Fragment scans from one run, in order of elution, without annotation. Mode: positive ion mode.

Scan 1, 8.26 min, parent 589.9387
[99.078,48] [117.090,44] [157.123,100] [158.128,28] [175.128,24] [177.117,24] [216.163,29] [233.175,47] [235.161,32] [264.183,36] [273.208,34] [293.208,29] [342.315,35] [349.267,38] [425.405,27] [522.797,27] [587.389,31] [587.546,36].

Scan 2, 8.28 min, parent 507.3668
[93.072,27] [109.100,27] [201.143,10] [229.054,16] [284.815,13] [293.240,16] [294.952,24] [435.198,5] [444.733,9] [471.354,20] [487.300,19] [490.834,28] [504.444,12] [505.032,18] [505.347,32] [507.367,100].

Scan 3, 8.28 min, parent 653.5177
[116.076,23] [117.092,20] [131.107,100] [145.119,23] [203.165,38] [204.168,24] [275.236,27] [275.276,28] [289.236,23] [291.237,22] [309.257,24] [347.277,51] [408.258,25] [492.405,29] [501.319,30] [518.714,23] [539.395,20] [568.594,41].

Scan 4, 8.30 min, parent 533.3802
[101.098,6] [141.126,4] [143.074,5] [195.100,9] [210.921,4] [243.229,4] [282.273,5] [295.191,3] [299.110,2] [339.290,8] [364.176,3] [365.301,3] [397.232,3] [421.343,3] [435.310,6] [475.339,3] [488.424,3] [533.383,100].

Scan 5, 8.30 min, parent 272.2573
[104.071,100] [254.241,63].

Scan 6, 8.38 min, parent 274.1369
[150.967,38] [198.961,7] [214.989,34] [216.975,63] [238.002,73] [272.264,100].

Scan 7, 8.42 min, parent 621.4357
[81.031,18] [99.078,20] [115.083,12] [117.092,58] [157.121,100] [158.126,15] [175.135,37] [206.136,24] [215.190,12] [216.174,12] [233.173,60] [235.182,15] [244.924,21] [273.198,14] [292.214,20] [293.201,12] [371.243,16] [583.399,13].

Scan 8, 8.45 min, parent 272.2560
[85.100,9] [189.138,11] [217.883,6] [228.089,5] [247.963,11] [252.873,6] [253.243,6] [272.253,100].

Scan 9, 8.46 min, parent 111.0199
[108.518,100].

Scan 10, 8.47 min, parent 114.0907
[114.090,100] [114.234,2].

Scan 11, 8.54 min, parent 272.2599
[90.980,9] [272.259,100].

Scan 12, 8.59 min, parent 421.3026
[81.033,10] [82.942,9] [140.041,12] [284.810,6] [324.111,10] [367.182,8] [368.303,12] [385.209,3] [406.324,7] [421.303,100].

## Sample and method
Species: Homo sapiens
Mass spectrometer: maXis
Method: C18 reverse phase, ESI positive, maXis
Clinical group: healthy
Extract: ethanol-water 1:1
Material: facial skin swab
Study: Shiseido skin samples
Tags: skin, beauty products
